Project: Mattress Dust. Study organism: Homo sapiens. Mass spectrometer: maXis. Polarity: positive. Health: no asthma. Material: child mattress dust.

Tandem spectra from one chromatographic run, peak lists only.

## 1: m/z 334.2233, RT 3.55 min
mz, norm. int. %
97.103, 4
107.085, 3
125.095, 10
197.117, 4
215.129, 100
216.132, 12
334.224, 9

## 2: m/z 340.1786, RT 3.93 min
mz, norm. int. %
339.172, 67
340.178, 100

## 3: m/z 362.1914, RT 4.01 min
mz, norm. int. %
209.049, 34
227.057, 35
359.691, 34
362.192, 100

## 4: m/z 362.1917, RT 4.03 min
mz, norm. int. %
361.220, 100
362.223, 19

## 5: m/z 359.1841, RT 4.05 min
mz, norm. int. %
99.044, 47
123.117, 33
143.094, 41
145.050, 23
202.108, 75
216.125, 100
250.152, 41

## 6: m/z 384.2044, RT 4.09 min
mz, norm. int. %
166.086, 10
177.118, 10
381.701, 12
384.204, 100

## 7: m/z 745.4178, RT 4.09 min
mz, norm. int. %
745.418, 100

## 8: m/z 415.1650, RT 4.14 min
mz, norm. int. %
153.022, 9
171.033, 6
183.033, 3
189.045, 5
191.041, 3
209.049, 31
210.052, 6
227.059, 100
228.064, 11
245.071, 100
246.073, 8
263.081, 47
264.081, 4
415.164, 10

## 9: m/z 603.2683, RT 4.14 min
mz, norm. int. %
227.060, 40
245.071, 59
246.073, 7
263.080, 39
281.091, 3
415.164, 100
416.168, 20
417.169, 6
433.177, 4

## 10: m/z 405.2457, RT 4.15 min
mz, norm. int. %
177.108, 3
207.057, 3
218.099, 3
227.061, 3
233.071, 4
381.192, 3
381.704, 3
403.210, 12
403.715, 3
405.246, 100

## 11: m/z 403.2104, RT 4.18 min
mz, norm. int. %
145.017, 85
196.081, 91
218.097, 100

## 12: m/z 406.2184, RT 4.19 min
mz, norm. int. %
405.246, 100
406.217, 24
406.249, 23

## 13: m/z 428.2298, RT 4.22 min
mz, norm. int. %
177.114, 5
425.225, 6
425.725, 9
428.229, 100

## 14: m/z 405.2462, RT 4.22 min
mz, norm. int. %
133.086, 10
403.221, 14
405.245, 100

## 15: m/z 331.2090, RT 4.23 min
mz, norm. int. %
329.188, 12
331.210, 100

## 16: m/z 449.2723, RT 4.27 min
mz, norm. int. %
133.088, 5
284.143, 4
347.175, 4
447.235, 16
447.737, 11
449.273, 100

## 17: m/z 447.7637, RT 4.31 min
mz, norm. int. %
144.075, 100
401.210, 84

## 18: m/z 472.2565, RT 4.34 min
mz, norm. int. %
469.250, 9
469.752, 9
470.251, 5
472.256, 100

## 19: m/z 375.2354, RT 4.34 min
mz, norm. int. %
177.114, 3
251.081, 4
277.103, 3
321.120, 3
373.206, 6
375.236, 100

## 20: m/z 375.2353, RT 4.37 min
mz, norm. int. %
233.068, 4
373.222, 7
375.236, 100

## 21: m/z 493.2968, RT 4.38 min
mz, norm. int. %
166.091, 5
177.109, 5
491.263, 13
491.768, 7
493.299, 100

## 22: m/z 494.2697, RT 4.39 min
mz, norm. int. %
133.087, 6
177.108, 4
491.268, 7
491.761, 4
494.269, 100

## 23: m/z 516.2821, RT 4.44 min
mz, norm. int. %
133.086, 5
177.112, 6
513.265, 6
513.780, 12
514.272, 4
516.282, 100

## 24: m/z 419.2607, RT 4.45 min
mz, norm. int. %
417.203, 6
417.243, 7
419.262, 100

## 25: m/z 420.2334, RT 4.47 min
mz, norm. int. %
419.262, 100
420.235, 58
420.733, 14

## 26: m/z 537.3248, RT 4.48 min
mz, norm. int. %
177.113, 11
221.146, 9
535.290, 18
535.792, 18
537.325, 100

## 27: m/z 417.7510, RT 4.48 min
mz, norm. int. %
144.073, 78
277.094, 100

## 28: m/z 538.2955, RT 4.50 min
mz, norm. int. %
144.076, 8
166.088, 7
177.111, 8
535.300, 9
535.784, 10
538.296, 100

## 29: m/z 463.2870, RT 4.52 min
mz, norm. int. %
461.234, 11
463.290, 100

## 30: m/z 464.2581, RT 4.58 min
mz, norm. int. %
144.076, 6
461.249, 7
461.749, 5
464.260, 100

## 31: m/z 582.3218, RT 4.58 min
mz, norm. int. %
133.085, 7
144.076, 8
166.085, 6
177.111, 5
582.319, 100

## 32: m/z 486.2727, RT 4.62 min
mz, norm. int. %
133.088, 5
144.079, 7
483.772, 7
486.272, 100

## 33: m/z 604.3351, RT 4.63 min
mz, norm. int. %
144.073, 8
166.090, 5
177.110, 7
601.331, 5
604.336, 100

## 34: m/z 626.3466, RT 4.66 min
mz, norm. int. %
133.087, 5
144.080, 5
623.343, 7
624.349, 7
626.349, 100

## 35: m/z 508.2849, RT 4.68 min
mz, norm. int. %
144.073, 6
508.283, 100

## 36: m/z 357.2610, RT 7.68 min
mz, norm. int. %
123.116, 5
296.295, 100
297.297, 29
298.303, 6
357.263, 40

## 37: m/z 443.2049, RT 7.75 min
mz, norm. int. %
142.939, 13
339.261, 5
363.249, 7
370.197, 5
401.171, 4
443.205, 100

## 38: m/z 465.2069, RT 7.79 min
mz, norm. int. %
191.036, 5
365.146, 5
383.151, 4
385.293, 100
386.295, 27
401.168, 5
419.173, 12
437.188, 5

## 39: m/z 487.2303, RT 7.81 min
mz, norm. int. %
142.939, 11
365.142, 9
367.283, 7
383.155, 22
401.169, 19
402.170, 6
407.273, 6
419.179, 48
420.174, 14
421.189, 8
437.188, 13
438.190, 5
487.231, 100

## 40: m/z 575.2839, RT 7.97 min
mz, norm. int. %
133.087, 4
455.327, 12
495.315, 4
575.284, 100

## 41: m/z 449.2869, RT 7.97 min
mz, norm. int. %
377.191, 4
383.156, 5
392.172, 5
401.162, 7
410.177, 4
419.182, 5
449.287, 100

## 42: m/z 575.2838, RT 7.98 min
mz, norm. int. %
133.087, 4
455.336, 7
456.333, 6
573.347, 5
575.285, 100

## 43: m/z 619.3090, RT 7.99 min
mz, norm. int. %
499.360, 9
500.372, 5
617.368, 7
619.309, 100

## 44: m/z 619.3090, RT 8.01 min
mz, norm. int. %
499.361, 9
539.352, 3
617.370, 8
619.311, 100

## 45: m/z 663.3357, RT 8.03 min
mz, norm. int. %
543.382, 4
544.393, 3
561.391, 2
661.393, 22
663.335, 100

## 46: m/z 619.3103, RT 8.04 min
mz, norm. int. %
499.360, 9
500.371, 2
617.367, 26
619.310, 100

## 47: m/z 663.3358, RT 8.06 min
mz, norm. int. %
543.387, 3
561.399, 3
661.392, 18
663.339, 100

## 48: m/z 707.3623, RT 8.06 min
mz, norm. int. %
587.422, 3
705.428, 5
707.362, 100

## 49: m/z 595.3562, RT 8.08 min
mz, norm. int. %
177.113, 4
247.204, 4
292.238, 4
517.376, 16
518.381, 5
592.347, 5
592.409, 11
592.855, 6
593.349, 6
595.357, 100

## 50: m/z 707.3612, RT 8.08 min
mz, norm. int. %
587.410, 6
607.426, 4
705.423, 5
707.360, 100

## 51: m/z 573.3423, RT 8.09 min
mz, norm. int. %
133.084, 9
163.112, 4
165.092, 3
177.111, 6
188.103, 4
247.201, 4
570.337, 7
570.830, 6
573.343, 100
